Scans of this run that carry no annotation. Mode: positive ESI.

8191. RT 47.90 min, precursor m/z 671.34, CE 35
M/Z,abundance
203.06,202
204.09,335
233.06,45
234.15,74
275.22,999
305.22,111
451.37,147
468.35,93
477.31,627
495.32,751
507.35,251
525.31,634
653.30,124
654.38,205

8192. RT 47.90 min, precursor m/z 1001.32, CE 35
M/Z,abundance
320.91,161
339.11,359
501.16,207
603.33,92
608.22,64
662.91,128
700.42,45
790.78,77
803.61,74
839.01,999
854.72,78
885.81,41
908.61,59
921.44,109
957.01,54
963.62,103
964.27,89

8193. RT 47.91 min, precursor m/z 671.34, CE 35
M/Z,abundance
203.08,217
204.07,411
233.08,57
234.16,82
275.16,999
276.13,160
305.17,152
451.25,167
452.35,48
468.33,81
477.31,601
478.41,215
495.32,647
496.36,212
507.35,255
508.35,70
525.29,540
526.30,193
653.36,99
654.34,221
655.33,76

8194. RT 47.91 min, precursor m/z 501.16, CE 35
M/Z,abundance
144.90,41
176.94,879
177.99,451
178.96,278
321.05,126
322.05,158
323.04,249
339.03,456
340.06,581
340.98,999

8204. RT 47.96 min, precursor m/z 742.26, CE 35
M/Z,abundance
225.11,89
321.86,347
343.97,204
427.54,47
451.38,55
471.24,53
500.43,75
501.84,380
513.10,101
522.98,71
527.86,44
530.21,66
557.16,48
574.18,135
580.38,118
581.28,99
585.77,85
595.30,43
599.26,73
602.18,190
604.41,48
630.74,50
652.58,238
654.71,89
661.04,333
662.20,118
668.11,136
690.90,45
699.27,101
700.29,66
704.83,67
705.91,131
707.66,286
714.46,82
724.29,737
725.75,999

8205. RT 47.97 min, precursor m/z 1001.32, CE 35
M/Z,abundance
321.45,60
339.01,929
423.29,132
501.12,177
515.06,143
538.89,50
638.82,269
642.96,92
662.90,74
676.98,51
710.20,117
717.41,129
718.51,261
719.65,95
759.71,108
761.70,149
772.23,345
780.88,180
819.18,138
827.18,42
838.79,999
839.68,142
919.76,173
934.85,54
941.24,109
944.06,108
945.63,112
956.75,185
957.73,159
964.47,219
965.45,195
966.46,401
983.67,631
986.54,116

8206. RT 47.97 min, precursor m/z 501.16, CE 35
M/Z,abundance
176.97,959
177.97,454
179.02,312
321.08,148
322.08,136
323.06,221
339.04,468
340.05,571
341.08,999

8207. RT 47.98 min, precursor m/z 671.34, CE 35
M/Z,abundance
203.09,251
204.07,452
205.07,73
233.15,55
234.16,74
275.18,999
276.26,174
305.19,142
451.26,198
452.30,54
468.24,108
477.35,735
478.37,184
495.33,690
496.39,220
507.35,248
508.44,74
525.30,608
526.40,235
653.49,131
654.39,220
655.41,102

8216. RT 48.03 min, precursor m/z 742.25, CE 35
M/Z,abundance
233.12,335
235.33,205
322.33,276
339.04,171
343.98,174
359.21,126
399.16,183
418.21,152
445.31,144
454.36,123
471.18,138
489.91,149
501.09,865
523.66,159
525.58,271
536.41,195
571.45,435
575.23,141
624.66,310
627.17,235
655.82,145
659.23,330
661.48,504
662.35,127
688.49,214
699.36,246
703.68,328
704.47,186
706.32,153
707.63,189
709.97,428
716.85,167
718.18,170
724.64,999
725.50,736
734.02,557

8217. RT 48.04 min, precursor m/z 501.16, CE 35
M/Z,abundance
144.94,45
176.94,881
177.97,442
179.04,354
321.08,121
322.02,112
323.00,236
339.05,454
340.08,437
341.00,999
485.06,57

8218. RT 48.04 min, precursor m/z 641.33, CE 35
M/Z,abundance
203.09,165
204.02,385
275.16,766
421.21,103
438.23,84
477.39,495
495.30,999
623.36,107
624.40,162

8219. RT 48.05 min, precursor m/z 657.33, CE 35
M/Z,abundance
203.10,102
204.03,347
205.14,54
219.07,184
220.04,275
221.10,53
275.14,716
276.23,158
291.13,530
292.25,108
421.20,59
437.22,149
438.29,86
454.24,69
493.32,656
494.33,279
495.30,565
496.37,249
511.28,999
512.28,494
639.46,122
640.41,244
641.34,113

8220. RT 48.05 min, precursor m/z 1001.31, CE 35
M/Z,abundance
455.45,506
459.33,259
490.44,370
501.12,701
630.05,453
737.14,368
743.58,233
802.43,568
803.96,556
809.88,612
812.70,999
818.94,234
834.24,425
839.02,733
841.01,843
871.84,268
881.52,210
886.68,917
888.44,233
889.72,776
892.56,669
902.30,322
903.59,822
915.65,475
923.93,333
927.48,527
943.93,535
946.46,323
954.28,441
961.03,918
964.33,530
978.15,725
979.54,463
982.72,440
986.48,287
1001.65,220

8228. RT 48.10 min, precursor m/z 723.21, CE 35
M/Z,abundance
206.99,310
337.05,111
351.01,107
355.05,711
369.09,999
525.11,42
543.24,46
561.22,161
704.42,53
705.45,43

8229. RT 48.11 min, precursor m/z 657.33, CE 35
M/Z,abundance
203.08,108
204.09,254
219.04,110
220.02,187
275.21,623
291.12,381
421.29,43
437.22,141
454.29,64
477.29,47
493.33,627
495.33,549
511.21,999
628.23,188
629.42,48
639.33,160
640.35,198

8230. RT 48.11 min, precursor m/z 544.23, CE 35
M/Z,abundance
179.00,43
219.15,47
237.06,73
312.21,80
415.16,999
526.12,74

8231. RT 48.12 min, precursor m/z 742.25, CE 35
M/Z,abundance
339.45,400
340.29,244
345.04,141
363.09,214
395.52,257
443.27,393
461.27,181
475.61,318
483.17,157
494.51,137
501.16,221
502.10,639
527.14,194
541.10,175
541.84,426
555.13,207
578.45,237
580.30,654
595.51,379
607.25,300
611.41,181
619.61,413
625.31,417
631.02,160
644.35,227
661.50,168
663.01,211
690.83,539
696.37,148
706.19,397
712.84,294
713.51,174
715.76,223
724.52,603
725.24,999
726.16,184

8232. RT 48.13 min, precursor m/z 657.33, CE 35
M/Z,abundance
203.12,114
204.06,319
205.02,56
219.09,155
220.08,241
275.17,709
276.13,202
291.11,460
292.22,134
421.26,43
437.18,126
438.26,87
454.26,84
477.32,58
493.34,569
494.47,296
495.38,574
496.34,191
511.27,999
512.31,396
639.38,114
640.37,259
641.33,101

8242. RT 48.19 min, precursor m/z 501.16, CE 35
M/Z,abundance
144.94,44
176.99,912
321.05,298
339.04,999

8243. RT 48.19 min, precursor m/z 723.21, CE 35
M/Z,abundance
207.05,248
337.08,87
351.08,90
355.09,734
369.00,999
561.22,141
704.31,116

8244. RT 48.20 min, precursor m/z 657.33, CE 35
M/Z,abundance
203.09,104
204.17,230
219.14,100
220.05,159
275.15,612
291.16,365
437.16,140
454.32,69
477.28,80
493.29,617
495.30,567
511.31,999
639.40,123
640.37,188

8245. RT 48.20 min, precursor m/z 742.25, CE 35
M/Z,abundance
320.97,244
338.96,218
399.62,73
475.30,55
481.17,72
501.03,999
502.07,373
503.07,93
531.14,57
554.98,120
561.86,191
571.62,189
580.41,134
607.19,103
613.32,81
614.28,71
615.37,53
620.50,183
622.07,206
629.29,151
643.53,59
648.34,81
682.13,380
688.60,59
698.44,69
704.99,285
706.39,149
707.71,220
709.44,97
722.93,199
723.88,961
724.66,52
725.44,230
727.13,84
732.46,151
733.21,72

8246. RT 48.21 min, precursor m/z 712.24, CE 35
M/Z,abundance
321.15,45
339.11,192
364.02,49
442.52,64
451.30,57
485.74,43
501.11,999
503.45,43
508.61,52
541.69,46
549.24,158
573.48,42
599.96,58
631.25,64
649.44,40
655.92,41
666.70,71
670.74,61
676.08,83
680.44,93
689.23,75
693.30,271
694.39,165
695.38,70
703.09,183

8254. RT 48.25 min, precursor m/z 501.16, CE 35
M/Z,abundance
144.91,61
176.95,906
321.05,268
339.01,999

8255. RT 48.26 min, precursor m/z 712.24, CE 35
M/Z,abundance
339.04,270
501.09,999
607.80,41
624.37,45
671.83,77
686.99,52
693.33,82
694.46,171
698.21,55

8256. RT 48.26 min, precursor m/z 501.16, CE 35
M/Z,abundance
144.91,40
176.95,820
178.06,554
321.01,131
322.16,316
339.04,663
340.04,999

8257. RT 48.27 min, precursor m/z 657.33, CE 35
M/Z,abundance
203.09,104
204.06,241
219.06,107
220.11,174
275.26,610
291.13,414
437.29,131
454.28,77
477.25,61
493.32,610
495.30,611
511.28,999
639.41,113
640.39,200

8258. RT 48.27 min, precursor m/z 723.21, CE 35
M/Z,abundance
206.99,227
337.16,94
351.10,144
355.06,777
369.03,999
561.27,73
704.24,84

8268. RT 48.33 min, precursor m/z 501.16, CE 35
M/Z,abundance
144.98,48
176.97,919
321.03,283
339.00,999

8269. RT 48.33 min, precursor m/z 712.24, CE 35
M/Z,abundance
320.92,69
339.15,278
500.96,999
549.05,42
693.28,110
694.21,154

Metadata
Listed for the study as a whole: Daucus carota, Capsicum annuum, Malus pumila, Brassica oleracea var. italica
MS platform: LTQ-FT (Thermo Fisher Scientific)
This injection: tissue: stalk and floret; organism: Brassica oleracea var. italica; isolate: KDRI2022_SE62_KP002
Data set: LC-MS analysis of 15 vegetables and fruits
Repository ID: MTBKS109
